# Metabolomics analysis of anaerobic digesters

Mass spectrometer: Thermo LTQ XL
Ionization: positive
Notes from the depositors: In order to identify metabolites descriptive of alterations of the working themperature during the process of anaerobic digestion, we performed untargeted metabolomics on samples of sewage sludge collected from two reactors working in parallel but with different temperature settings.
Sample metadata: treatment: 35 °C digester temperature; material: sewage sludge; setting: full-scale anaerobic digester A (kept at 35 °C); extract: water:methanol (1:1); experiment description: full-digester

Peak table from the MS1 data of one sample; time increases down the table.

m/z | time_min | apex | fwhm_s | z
196.905 | 15.89 | 1.1e4 | 14 | -
193.143 | 15.90 | 1.6e4 | 24 | -
317.989 | 15.90 | 1.3e4 | 26 | -
201.020 | 15.90 | 1.0e4 | 16 | -
211.505 | 15.92 | 1.4e4 | 18 | -
164.106 | 15.93 | 1.1e5 | 16 | -
176.139 | 15.93 | 1.1e4 | 7 | -
164.097 | 15.95 | 1.7e4 | 20 | -
309.098 | 15.95 | 1.5e4 | 13 | -
123.091 | 15.96 | 3.7e5 | 12 | -
638.604 | 15.96 | 1.2e4 | 7 | -
286.128 | 15.96 | 1.2e4 | 4 | -
89.071 | 15.96 | 9.8e3 | 16 | -
232.018 | 15.96 | 9.4e3 | 23 | -
77.004 | 15.96 | 8.7e3 | 9 | -
164.079 | 15.98 | 2.3e4 | 23 | -
114.091 | 15.98 | 2.2e4 | 11 | -
255.989 | 15.98 | 1.2e4 | 20 | -
96.921 | 15.98 | 1.1e4 | 31 | -
298.994 | 15.98 | 9.6e3 | 10 | -
158.996 | 15.99 | 2.9e5 | 21 | 1
183.047 | 15.99 | 3.6e4 | 9 | -
98.975 | 15.99 | 3.0e4 | 12 | -
105.042 | 15.99 | 1.1e4 | 18 | -
191.022 | 15.99 | 9.9e3 | 21 | -
474.974 | 15.99 | 9.3e3 | 12 | -
87.091 | 16.01 | 1.3e5 | 32 | -
316.960 | 16.01 | 3.0e4 | 49 | -
135.101 | 16.01 | 1.0e4 | 32 | -
268.097 | 16.03 | 3.0e4 | 7 | -
267.172 | 16.03 | 1.3e4 | 80 | -
353.907 | 16.03 | 9.6e3 | 32 | -
123.091 | 16.05 | 3.7e5 | 4 | 1
638.203 | 16.05 | 1.3e4 | 13 | -
88.075 | 16.06 | 2.5e5 | 11 | -
254.938 | 16.06 | 2.3e4 | 53 | -
220.021 | 16.06 | 2.0e4 | 20 | -
309.098 | 16.06 | 1.3e4 | 10 | -
206.991 | 16.06 | 1.3e4 | 10 | -
139.988 | 16.06 | 1.0e4 | 36 | -
155.154 | 16.06 | 8.6e3 | 12 | -
463.303 | 16.08 | 8.7e3 | 9 | -
101.071 | 16.09 | 2.2e4 | 14 | -
237.944 | 16.11 | 7.4e4 | 169 | -
164.140 | 16.11 | 2.2e4 | 39 | -
294.929 | 16.11 | 1.5e4 | 12 | -
305.087 | 16.12 | 1.3e4 | 12 | -
149.117 | 16.12 | 1.1e4 | 19 | -
98.975 | 16.15 | 1.5e4 | 12 | -
164.107 | 16.17 | 7.8e4 | 4 | -
164.106 | 16.17 | 5.9e4 | 5 | -
60.045 | 16.17 | 1.2e4 | 7 | -
326.066 | 16.18 | 2.5e4 | 16 | -
130.161 | 16.18 | 1.5e4 | 12 | -
90.525 | 16.18 | 8.6e3 | 7 | -
288.117 | 16.20 | 1.3e4 | 7 | -
262.981 | 16.20 | 1.0e4 | 20 | -
159.970 | 16.20 | 8.3e3 | 4 | -
175.001 | 16.21 | 1.8e4 | 15 | -
256.950 | 16.21 | 1.5e4 | 7 | -
163.132 | 16.21 | 1.3e4 | 48 | -
158.984 | 16.23 | 1.6e4 | 40 | -
419.276 | 16.23 | 1.4e4 | 9 | -
305.157 | 16.23 | 1.1e4 | 26 | -
279.158 | 16.24 | 2.9e4 | 7 | -
81.987 | 16.24 | 2.5e4 | 21 | -
61.047 | 16.24 | 1.2e4 | 23 | -
306.263 | 16.24 | 9.5e3 | 18 | -
298.994 | 16.24 | 8.3e3 | 11 | -
664.619 | 16.26 | 1.1e4 | 10 | -
325.072 | 16.27 | 2.2e4 | 18 | -
98.975 | 16.27 | 1.8e4 | 5 | -
237.979 | 16.27 | 9.3e3 | 23 | -
138.938 | 16.27 | 8.8e3 | 8 | -
213.934 | 16.27 | 8.7e3 | 8 | -
195.918 | 16.29 | 8.2e3 | 14 | -
88.075 | 16.30 | 2.8e5 | 9 | -
256.939 | 16.30 | 2.1e5 | 235 | -
326.067 | 16.30 | 2.1e4 | 31 | -
200.028 | 16.30 | 1.5e4 | 9 | -
109.076 | 16.30 | 1.3e4 | 7 | -
83.060 | 16.30 | 8.5e3 | 11 | -
158.996 | 16.32 | 2.0e5 | 7 | -
168.122 | 16.32 | 1.5e4 | 5 | -
200.018 | 16.33 | 2.1e4 | 16 | -
98.975 | 16.33 | 2.1e4 | 7 | -
664.819 | 16.33 | 8.8e3 | 8 | -
89.071 | 16.33 | 8.6e3 | 20 | -
59.059 | 16.35 | 2.5e4 | 17 | -
204.141 | 16.35 | 2.4e4 | 7 | -
207.159 | 16.36 | 1.5e4 | 39 | -
198.950 | 16.36 | 9.6e3 | 21 | -
164.092 | 16.38 | 8.9e3 | 12 | -
647.009 | 16.38 | 8.6e3 | 13 | -
195.122 | 16.39 | 1.1e4 | 29 | -
81.520 | 16.39 | 1.1e4 | 22 | -
158.996 | 16.41 | 2.4e5 | 5 | -
200.019 | 16.41 | 2.5e4 | 11 | -
149.117 | 16.41 | 1.6e4 | 12 | -
414.928 | 16.41 | 1.4e4 | 12 | -
